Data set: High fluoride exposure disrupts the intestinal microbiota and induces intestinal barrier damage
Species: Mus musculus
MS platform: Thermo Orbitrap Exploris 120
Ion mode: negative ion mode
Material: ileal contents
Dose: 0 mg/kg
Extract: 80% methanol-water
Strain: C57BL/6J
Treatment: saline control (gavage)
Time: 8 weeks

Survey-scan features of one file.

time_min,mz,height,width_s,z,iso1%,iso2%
4.11,930.4851,2.8e6,2,1,49,-
4.11,508.2361,7.2e5,2,-,-,-
4.11,124.5717,7.2e5,2,-,-,-
4.12,482.2574,2.3e6,3,-,-,-
4.12,442.1896,2.1e6,4,-,-,-
4.12,610.3887,1.1e6,1,-,-,-
4.12,334.1685,8.9e5,3,-,-,-
4.12,304.6137,7.8e5,6,-,-,-
4.12,284.1496,7.4e5,2,-,-,-
4.12,128.3191,6.2e5,4,-,-,-
4.12,485.2754,1.4e6,6,-,-,-
4.12,325.0379,1.4e6,4,-,-,-
4.12,521.2382,1.0e6,2,-,-,-
4.13,497.2398,4.0e6,2,-,-,-
4.13,997.5842,2.0e6,3,-,-,-
4.13,598.2130,2.0e6,3,1,51,-
4.13,487.2723,1.8e6,3,-,-,-
4.13,295.1021,1.7e6,4,-,-,-
4.13,529.2660,2.0e6,8,-,-,-
4.13,453.2844,1.0e6,5,-,-,-
4.13,313.1072,8.0e5,1,-,-,-
4.14,490.2260,2.1e6,4,-,-,-
4.14,128.0683,1.6e6,3,-,-,-
4.14,380.0675,6.9e5,4,-,-,-
4.14,519.3067,4.0e6,2,1,36,-
4.14,393.0639,3.3e6,5,-,-,-
4.14,612.1929,2.8e6,3,-,-,-
4.14,465.2479,9.0e5,2,-,-,-
4.14,347.1716,5.9e5,4,-,-,-
4.15,467.2096,1.5e6,4,-,-,-
4.15,207.9937,1.0e6,6,-,-,-
4.15,629.2218,8.6e5,2,-,-,-
4.15,583.2173,8.4e5,2,-,-,-
4.15,286.6030,7.3e5,4,-,-,-
4.15,528.2993,6.7e5,5,-,-,-
4.15,379.2115,5.8e5,5,-,-,-
4.15,533.3223,3.0e6,2,1,38,-
4.15,472.2539,1.3e6,2,-,-,-
4.15,409.1886,7.3e5,3,-,-,-
4.15,566.2771,6.8e5,4,-,-,-
4.15,404.1737,5.4e5,4,-,-,-
4.16,302.1060,1.8e6,3,-,-,-
4.16,381.2269,9.6e5,3,-,-,-
4.16,419.2429,8.1e5,2,-,-,-
4.16,228.5109,6.4e5,2,-,-,-
4.16,437.1804,1.3e6,1,-,-,-
4.16,128.5716,1.0e6,2,-,-,-
4.16,428.2103,7.4e5,2,-,-,-
4.17,199.9962,2.6e6,16,-,-,-
4.17,542.3142,2.1e6,3,1,49,-
4.17,320.1497,2.0e6,2,-,-,-
4.17,358.1682,1.2e6,3,-,-,-
4.17,555.1863,8.8e5,3,-,-,-
4.17,290.1423,8.3e5,3,-,-,-
4.17,411.2387,8.0e5,4,-,-,-
4.17,593.2278,7.4e5,6,-,-,-
4.17,365.2325,7.2e5,2,-,-,-
4.17,551.2851,2.4e6,3,-,-,-
4.17,924.5739,1.3e6,3,-,-,-
4.18,847.5559,3.3e6,1,1,44,-
4.18,588.7757,1.4e6,2,2,53,-
4.18,561.2743,1.2e6,8,-,-,-
4.18,510.7601,1.1e6,2,-,-,-
4.18,442.2802,8.6e5,1,-,-,-
4.18,284.1497,8.4e5,3,-,-,-
4.18,296.5880,8.1e5,2,-,-,-
4.18,507.2009,6.5e5,2,-,-,-
4.18,160.8417,5.9e5,3,-,-,-
4.18,473.2568,3.7e6,4,1,29,-
4.18,720.8969,2.8e6,2,2,56,-
4.18,379.0760,1.5e6,2,-,-,-
4.18,460.2698,1.1e6,2,-,-,-
4.18,345.2274,9.3e5,3,-,-,-
4.19,572.3257,3.8e6,5,1,37,-
4.19,459.2507,2.2e6,2,-,-,-
4.19,934.5339,1.7e6,3,-,-,-
4.19,719.8893,9.9e5,2,2,97,-
4.19,568.2938,8.4e5,2,-,-,-
4.19,462.2156,1.3e6,2,-,-,-
4.19,390.1946,8.0e5,4,-,-,-
4.19,195.8106,7.9e5,4,-,-,-
4.19,918.5381,7.8e5,3,-,-,-
4.19,391.1967,7.4e5,2,-,-,-
4.19,486.2519,6.8e5,2,-,-,-
4.19,199.8046,6.1e5,2,-,-,-
4.19,977.5754,4.0e6,2,1,57,-
4.19,287.6109,3.4e6,10,-,-,-
4.19,888.5825,2.4e6,2,1,56,-
4.19,741.4104,2.0e6,1,2,87,-
4.19,639.2988,1.9e6,5,-,-,-
4.19,929.6089,1.6e6,2,-,-,-
4.19,761.9246,1.1e6,1,-,-,-
4.19,197.8075,1.1e6,4,-,-,-
4.19,473.2210,1.0e6,3,-,-,-
4.19,663.3377,9.8e5,2,-,-,-
4.19,621.2933,7.6e5,2,-,-,-
4.19,74.1546,6.6e5,2,-,-,-
4.19,554.2786,5.4e5,3,-,-,-
4.20,981.5964,1.6e6,4,-,-,-
4.20,530.7729,1.6e6,1,-,-,-
4.20,207.0506,1.3e6,11,-,-,-
4.20,488.2394,1.2e6,2,-,-,-
4.20,162.8386,7.7e5,4,-,-,-
4.20,647.3420,4.5e6,2,1,37,-
4.20,961.5811,2.3e6,2,1,45,-
4.20,524.2980,1.8e6,8,-,-,-
4.20,112.9853,5.3e5,4,-,-,-
4.20,506.7413,5.2e5,2,-,-,-
4.20,793.9262,5.1e5,2,-,-,-
4.21,543.2655,4.2e6,3,2,52,-
4.21,660.3407,3.1e6,4,1,42,-
4.21,481.3162,2.5e6,2,1,34,-
4.21,134.8943,1.4e6,7,-,-,-
4.21,537.7781,1.1e6,2,-,-,-
4.21,398.2537,9.3e5,1,-,-,-
4.21,524.2684,8.5e5,4,-,-,-
4.21,963.5961,3.5e6,3,1,60,28
4.21,538.2830,1.9e6,2,-,-,-
4.21,991.5881,1.6e6,1,-,-,-
4.21,993.5901,1.2e6,1,-,-,-
4.21,613.3216,1.0e6,1,-,-,-
4.21,429.1756,9.8e5,2,-,-,-
4.21,283.1543,9.5e5,4,-,-,-
4.21,527.3210,6.5e5,1,-,-,-
4.22,567.3171,2.3e6,1,-,-,-
4.22,546.2563,2.0e6,7,1,25,-
4.22,255.1596,1.9e6,2,-,-,-
4.22,526.2833,1.8e6,4,-,-,-
4.22,994.5913,1.3e6,2,-,-,-
4.22,496.3204,1.2e6,2,-,-,-
4.22,242.1392,1.1e6,2,-,-,-
4.22,436.1093,1.0e6,2,-,-,-
4.22,549.2988,1.0e6,3,-,-,-
4.22,442.1889,2.4e6,5,-,-,-
4.22,589.2326,2.3e6,4,-,-,-
4.22,394.1719,2.0e6,6,-,-,-
4.22,533.2786,1.1e6,8,-,-,-
4.23,561.3087,3.6e6,4,-,-,-
4.23,370.1681,1.8e6,4,-,-,-
4.23,360.1835,1.6e6,3,-,-,-
4.23,345.1478,1.1e6,2,-,-,-
4.23,348.1840,1.0e6,4,-,-,-
4.23,542.3140,4.2e6,3,1,53,-
4.23,544.2403,4.1e6,5,-,-,-
4.23,492.2415,3.3e6,10,1,25,-
4.23,546.2806,2.8e6,4,-,-,-
4.23,124.5729,1.8e6,3,-,-,-
4.23,298.6176,1.5e6,10,-,-,-
4.23,995.5710,1.2e6,3,-,-,-
4.23,273.1159,1.1e6,2,-,-,-
4.23,288.1126,9.6e5,9,-,-,-
4.24,930.4871,3.9e6,2,-,-,-
4.24,409.1886,3.7e6,6,-,-,-
4.24,467.1917,2.3e6,3,-,-,-
4.24,592.2247,2.2e6,6,-,-,-
4.24,588.7742,1.8e6,3,-,-,-
4.24,221.5864,1.8e6,4,-,-,-
4.24,914.4930,1.5e6,1,-,-,-
4.24,208.0771,1.8e6,6,-,-,-
4.24,128.8224,1.4e6,1,-,-,-
4.25,124.5732,2.4e6,2,-,-,-
4.25,508.3281,1.3e6,3,-,-,-
4.25,451.2707,1.3e6,3,-,-,-
4.25,410.1923,1.0e6,2,-,-,-
4.26,368.1528,2.6e6,4,-,-,-
4.26,559.2944,2.4e6,6,-,-,-
4.26,128.8226,1.9e6,2,-,-,-
4.26,271.1545,1.7e6,3,-,-,-
4.26,128.5688,1.6e6,6,-,-,-
4.26,497.2557,1.6e6,3,-,-,-
4.26,398.0257,1.3e6,3,-,-,-
4.26,554.2624,1.1e6,4,-,-,-
4.27,213.1127,1.5e6,3,-,-,-
4.27,407.1727,1.0e6,2,-,-,-
4.27,569.3127,2.0e6,3,-,-,-
4.28,491.2629,2.0e6,3,-,-,-
4.28,647.3412,1.8e6,2,-,-,-
4.28,337.0376,8.3e5,4,-,-,-
4.28,581.2973,3.6e6,2,-,-,-
4.28,615.3382,2.4e6,2,-,-,-
4.28,541.2474,2.1e6,5,-,-,-
4.28,288.1129,9.7e5,5,-,-,-
4.29,364.1787,3.9e6,5,-,-,-
4.29,207.0506,1.3e6,23,-,-,-
4.29,379.1211,1.5e6,4,-,-,-
4.29,108.8444,8.3e5,1,-,-,-
4.30,345.0636,1.0e6,4,-,-,-
4.30,541.2828,1.0e6,2,-,-,-
4.30,395.1159,2.4e6,5,-,-,-
4.30,294.6008,2.0e6,4,-,-,-
4.30,596.1976,1.6e6,4,-,-,-
4.30,381.2023,1.3e6,3,-,-,-
4.30,195.0295,6.8e5,3,-,-,-
4.31,481.1870,2.2e6,4,-,-,-
4.31,87.0086,1.7e6,24,-,-,-
4.31,386.1633,2.2e6,8,-,-,-
4.31,937.5520,2.0e6,4,-,-,-
4.31,209.0848,1.7e6,4,-,-,-
4.31,257.1753,1.4e6,3,-,-,-
4.31,228.0092,1.0e6,4,-,-,-
